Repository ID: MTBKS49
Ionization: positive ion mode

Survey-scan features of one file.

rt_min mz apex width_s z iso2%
15.34 727.469 1.6e2 10 - -
15.34 781.514 1.4e2 14 - -
15.34 769.542 1.3e2 6 - -
15.34 828.506 1.3e2 8 - -
15.35 641.468 8.1e1 8 - -
15.35 565.416 6.4e1 7 - -
15.35 401.196 6.1e1 6 - -
15.35 656.267 5.6e1 7 - -
15.36 597.408 1.5e2 6 - -
15.36 806.950 1.1e2 7 - -
15.36 1021.551 9.4e1 9 - -
15.36 871.397 5.6e1 8 - -
15.37 738.424 1.9e2 7 - -
15.37 1001.614 1.7e2 9 1 -
15.37 842.429 1.3e2 7 - -
15.37 880.570 1.2e2 4 1 49
15.37 557.372 7.4e1 8 - -
15.37 701.424 5.7e1 8 - -
15.37 836.541 1.7e2 8 1 -
15.37 704.416 1.4e2 6 - -
15.37 877.558 1.4e2 7 1 -
15.37 788.478 1.3e2 6 - -
15.37 822.956 1.2e2 5 - -
15.37 856.541 1.1e2 6 - -
15.37 759.438 1.1e2 6 - -
15.37 817.124 8.1e1 3 - -
15.37 383.146 7.1e1 5 - -
15.38 425.205 1.9e2 7 - -
15.38 899.404 1.6e2 6 - -
15.38 587.396 1.5e2 5 - -
15.38 381.154 1.4e2 5 - -
15.38 872.546 1.2e2 6 1 -
15.38 426.205 1.0e2 6 2 -
15.38 846.474 1.0e2 6 - -
15.38 739.416 9.9e1 9 - -
15.38 765.383 9.3e1 4 - -
15.38 547.359 9.0e1 7 1 -
15.38 719.411 8.1e1 10 - -
15.38 847.461 7.1e1 5 - -
15.38 980.577 6.6e1 4 1 -
15.38 588.392 6.2e1 6 - -
15.38 598.410 6.2e1 6 - -
15.38 897.425 4.9e1 6 - -
15.39 798.500 1.6e2 4 - -
15.39 901.412 1.5e2 7 - -
15.39 816.158 7.3e1 4 - -
15.39 732.450 6.9e1 6 - -
15.39 638.281 6.6e1 5 - -
15.39 895.427 6.4e1 4 - -
15.39 759.339 5.2e1 4 - -
15.39 493.312 4.8e1 6 - -
15.40 797.509 1.4e2 7 - -
15.40 728.465 1.2e2 4 - -
15.40 725.353 8.6e1 4 - -
15.40 753.398 8.1e1 4 - -
15.40 814.948 7.8e1 4 - -
15.40 643.264 5.9e1 5 - -
15.40 102.127 5.7e1 26 - -
15.40 807.958 5.4e1 6 - -
15.41 705.415 1.1e2 10 - -
15.41 844.467 7.9e1 8 - -
15.41 697.375 7.3e1 8 - -
15.41 692.415 6.6e1 12 - -
15.41 644.458 5.0e1 6 - -
15.42 475.301 1.2e2 3 - -
15.42 900.416 8.4e1 5 - -
15.42 809.538 8.0e1 4 - -
15.42 852.560 5.7e1 4 - -
15.42 461.318 5.0e1 8 - -
15.42 791.431 1.6e2 7 - -
15.42 713.380 6.6e1 6 - -
15.42 556.364 6.5e1 8 - -
15.43 848.518 5.9e1 4 - -
15.44 862.538 1.1e2 6 - -
15.44 869.386 6.6e1 4 - -
15.44 848.507 5.6e1 5 - -
15.45 752.444 1.5e2 5 - -
15.45 543.395 1.3e2 8 - -
15.45 677.353 1.2e2 5 1 -
15.45 767.475 9.7e1 4 - -
15.45 335.254 7.8e1 8 - -
15.45 483.255 6.9e1 6 - -
15.46 792.508 1.6e2 6 - -
15.46 543.400 1.4e2 4 - -
15.46 844.479 8.1e1 4 - -
15.46 321.202 5.2e1 7 - -
15.46 867.379 5.1e1 6 - -
15.46 758.564 5.0e1 4 - -
15.47 861.538 1.7e2 3 - -
15.47 711.360 1.4e2 7 - -
15.47 740.479 1.0e2 5 - -
15.47 763.467 9.7e1 7 - -
15.47 561.409 7.6e1 4 - -
15.47 177.053 6.6e1 46 - -
15.47 706.413 6.2e1 12 - -
15.48 819.460 1.4e2 3 - -
15.48 788.502 8.9e1 6 - -
15.48 718.408 7.1e1 6 - -
15.48 717.386 1.5e2 5 - -
15.48 747.463 9.8e1 9 - -
